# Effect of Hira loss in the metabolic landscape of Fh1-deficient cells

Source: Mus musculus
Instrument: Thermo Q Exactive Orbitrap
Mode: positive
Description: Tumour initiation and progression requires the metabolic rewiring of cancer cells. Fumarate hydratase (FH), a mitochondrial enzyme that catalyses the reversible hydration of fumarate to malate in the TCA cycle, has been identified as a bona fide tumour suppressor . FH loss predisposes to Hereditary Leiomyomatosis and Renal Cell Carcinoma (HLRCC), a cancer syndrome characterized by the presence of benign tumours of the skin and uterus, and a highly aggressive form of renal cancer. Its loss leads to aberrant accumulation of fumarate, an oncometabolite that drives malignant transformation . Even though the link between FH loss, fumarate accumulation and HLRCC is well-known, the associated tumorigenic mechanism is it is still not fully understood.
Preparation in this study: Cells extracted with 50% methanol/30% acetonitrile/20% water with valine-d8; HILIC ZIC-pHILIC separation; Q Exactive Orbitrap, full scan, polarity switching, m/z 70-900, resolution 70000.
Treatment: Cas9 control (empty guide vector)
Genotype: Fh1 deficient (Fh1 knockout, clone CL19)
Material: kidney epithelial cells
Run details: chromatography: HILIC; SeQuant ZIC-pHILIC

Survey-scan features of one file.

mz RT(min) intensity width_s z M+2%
291.640 17.70 2.6e5 25 - -
212.127 17.78 2.0e5 27 - -
406.690 17.78 2.0e5 14 - -
258.153 17.78 2.0e5 8 - -
212.078 17.80 3.5e5 25 - -
406.202 17.82 2.9e5 60 - -
99.055 17.82 2.1e5 31 - -
476.306 17.84 1.9e5 34 - -
90.091 17.90 1.7e6 48 - -
164.930 17.90 4.3e5 66 - -
110.060 17.90 1.9e5 15 - -
275.103 17.94 7.5e5 162 - -
232.118 17.94 2.3e5 6 - -
212.115 17.94 2.2e5 56 - -
187.127 17.97 2.4e5 63 - -
74.097 17.99 1.5e6 41 - -
244.118 17.99 2.2e5 35 - -
130.159 17.99 2.1e5 7 - -
340.122 18.03 2.8e5 11 - -
445.666 18.05 3.0e5 25 - -
261.159 18.07 2.5e5 17 - -
129.139 18.09 1.5e6 80 - -
139.050 18.09 2.9e5 82 - -
124.087 18.13 1.6e6 6 - -
212.078 18.15 3.5e5 17 - -
190.050 18.15 1.9e5 51 - -
158.165 18.17 3.9e5 95 - -
178.122 18.17 3.1e5 137 - -
462.145 18.17 2.7e5 73 1 -
256.165 18.17 2.2e5 5 - -
212.081 18.19 8.2e5 70 - -
406.189 18.19 7.1e5 46 - -
129.066 18.19 4.0e5 166 - -
83.060 18.21 2.1e6 20 1 -
74.097 18.23 1.4e6 14 - -
122.081 18.23 2.9e5 89 - -
88.076 18.25 1.9e6 24 1 -
114.091 18.25 1.3e6 8 - -
81.017 18.25 2.2e5 18 - -
288.225 18.31 5.5e5 236 - -
357.252 18.31 4.0e5 95 - -
234.133 18.31 2.2e5 36 - -
218.102 18.33 2.0e5 15 - -
212.117 18.35 2.4e5 21 - -
156.077 18.39 2.4e5 60 - -
142.050 18.41 2.4e5 46 - -
90.091 18.43 1.3e6 11 - -
482.230 18.47 3.7e5 19 - -
198.124 18.47 3.5e5 163 - -
226.107 18.47 2.4e5 124 - -
253.133 18.47 2.3e5 12 - -
98.983 18.49 6.7e5 98 - -
272.146 18.49 4.7e5 21 - -
152.128 18.49 3.1e5 47 - -
273.139 18.49 2.5e5 18 - -
124.087 18.51 2.2e6 26 - -
163.133 18.51 1.8e6 348 - -
114.091 18.51 1.6e6 22 - -
118.086 18.51 1.3e6 34 1 -
111.117 18.51 1.2e6 177 - -
113.071 18.51 9.0e5 163 - -
88.112 18.51 8.9e5 83 - -
116.071 18.51 4.7e5 72 - -
92.071 18.51 4.5e5 91 - -
123.040 18.51 4.5e5 212 - -
147.076 18.51 4.3e5 50 - -
100.112 18.51 4.2e5 44 - -
130.086 18.51 3.7e5 160 - -
91.054 18.51 3.4e5 7 - -
99.055 18.51 3.4e5 8 - -
161.092 18.51 3.1e5 134 - -
125.107 18.51 3.1e5 80 - -
86.096 18.51 3.0e5 8 - -
130.050 18.51 2.8e5 105 - -
110.060 18.51 2.8e5 6 - -
97.040 18.51 2.2e5 9 - -
100.039 18.51 2.1e5 36 - -
132.065 18.51 2.1e5 5 - -
107.070 18.51 2.1e5 6 - -
80.049 18.51 2.0e5 13 - -
220.182 18.53 2.2e5 45 - -
277.199 18.63 1.9e5 25 - -
139.018 18.69 3.5e5 123 - -
246.133 18.69 2.4e5 93 - -
180.102 18.69 2.0e5 9 - -
397.184 18.69 2.0e5 13 - -
358.050 18.71 3.6e5 142 - -
212.081 18.73 8.1e5 24 - -
339.620 18.73 8.0e5 71 - -
374.062 18.73 6.7e5 138 - -
212.131 18.73 3.2e5 9 - -
212.061 18.73 2.1e5 12 - -
90.055 18.74 2.2e5 28 - -
550.708 18.78 3.1e5 18 - -
236.081 18.78 2.4e5 14 - -
445.666 18.80 2.7e5 46 - -
169.097 18.80 2.3e5 19 - -
221.138 18.80 2.1e5 37 - -
210.170 18.80 1.9e5 11 - -
88.076 18.82 1.7e6 5 - -
376.059 18.82 2.4e5 56 - -
212.117 18.84 2.9e5 54 - -
360.047 18.90 3.2e5 108 - -
428.275 18.92 3.9e5 109 - -
164.067 18.92 3.2e5 141 - -
243.137 18.92 3.1e5 46 - -
332.279 18.94 2.1e5 22 - -
399.144 18.94 2.0e5 35 - -
180.102 19.00 1.9e5 37 - -
102.128 19.06 1.7e6 22 - -
88.076 19.08 2.2e6 18 1 -
74.097 19.08 1.8e6 62 - -
372.065 19.08 6.9e5 135 - -
111.055 19.08 5.0e5 164 - -
119.040 19.08 4.5e5 20 - -
231.133 19.08 3.3e5 106 - -
72.081 19.08 3.2e5 38 - -
81.017 19.08 3.1e5 33 - -
139.050 19.08 2.6e5 17 - -
107.070 19.08 2.0e5 13 - -
191.128 19.08 2.0e5 32 - -
117.066 19.08 1.9e5 17 - -
129.102 19.08 1.9e5 12 - -
90.091 19.10 1.9e6 57 - -
212.084 19.10 1.8e6 117 - -
84.044 19.10 2.5e5 6 - -
271.151 19.10 1.9e5 50 - -
288.144 19.12 2.7e5 125 - -
344.227 19.14 2.8e5 148 - -
425.177 19.16 3.3e5 67 - -
447.159 19.18 4.9e5 97 - -
270.148 19.20 1.3e6 101 - -
216.066 19.20 4.7e5 161 - -
658.248 19.22 3.6e5 67 - -
240.142 19.22 2.2e5 6 - -
316.162 19.22 2.1e5 28 - -
300.202 19.24 2.0e5 11 - -
212.061 19.26 2.0e5 11 - -
213.094 19.28 1.2e6 155 - -
143.040 19.28 8.1e5 106 - -
212.114 19.28 2.7e5 26 - -
285.183 19.28 2.1e5 53 - -
129.138 19.30 8.7e5 24 - -
213.123 19.30 3.4e5 160 - -
432.279 19.30 2.2e5 18 - -
406.690 19.32 2.3e5 30 - -
88.076 19.34 2.0e6 21 - -
86.096 19.34 2.0e5 9 - -
323.174 19.37 7.4e5 101 - -
299.162 19.37 2.3e5 47 - -
414.259 19.39 2.4e5 27 - -
229.118 19.41 2.1e5 32 - -
315.158 19.43 1.2e6 103 - -
656.251 19.45 2.1e6 74 1 -
446.167 19.45 9.8e5 85 - -
427.154 19.47 3.0e5 17 - -
257.152 19.53 8.7e5 93 - -
168.069 19.53 4.7e5 9 - -
300.645 19.53 3.8e5 26 - -
158.096 19.53 2.6e5 7 - -
212.071 19.53 2.4e5 22 - -
156.077 19.53 2.2e5 7 - -
180.102 19.53 2.0e5 9 - -
83.060 19.57 1.8e6 49 - -
84.044 19.57 1.9e5 35 - -
383.203 19.57 1.9e5 32 - -
212.060 19.61 2.2e5 6 - -
212.128 19.61 2.1e5 30 - -
382.200 19.63 9.0e5 76 - -
129.102 19.63 2.1e5 15 - -
212.114 19.71 3.4e5 19 - -
380.173 19.73 2.0e5 25 - -
193.095 19.83 5.5e5 70 - -
432.279 19.85 1.9e5 15 - -
101.071 19.87 2.2e6 14 - -
212.075 19.87 2.1e5 13 - -
101.071 19.91 1.7e6 4 - -
291.640 20.04 3.5e5 8 - -
300.645 20.04 3.5e5 5 - -
212.117 20.04 2.1e5 9 - -
101.071 20.06 1.6e6 17 - -
101.071 20.08 1.6e6 4 - -
280.121 20.18 2.5e5 40 - -
88.076 20.22 7.5e5 12 - -
101.071 20.32 1.3e6 4 - -
83.060 20.44 1.3e6 17 - -
88.076 20.46 1.1e6 9 - -
376.059 20.46 2.2e5 22 - -
656.251 20.50 1.4e6 20 1 16
382.200 20.50 8.4e5 24 1 -
428.275 20.50 4.2e5 31 - -
270.148 20.52 1.2e6 17 1 -
374.062 20.52 7.0e5 22 - -
271.143 20.52 2.1e5 15 - -
212.059 20.52 1.9e5 5 - -
323.174 20.54 7.7e5 17 - -
291.640 20.54 2.3e5 37 - -
257.152 20.56 7.1e5 11 - -
372.065 20.56 5.5e5 37 - -
215.102 20.60 3.8e5 61 - -
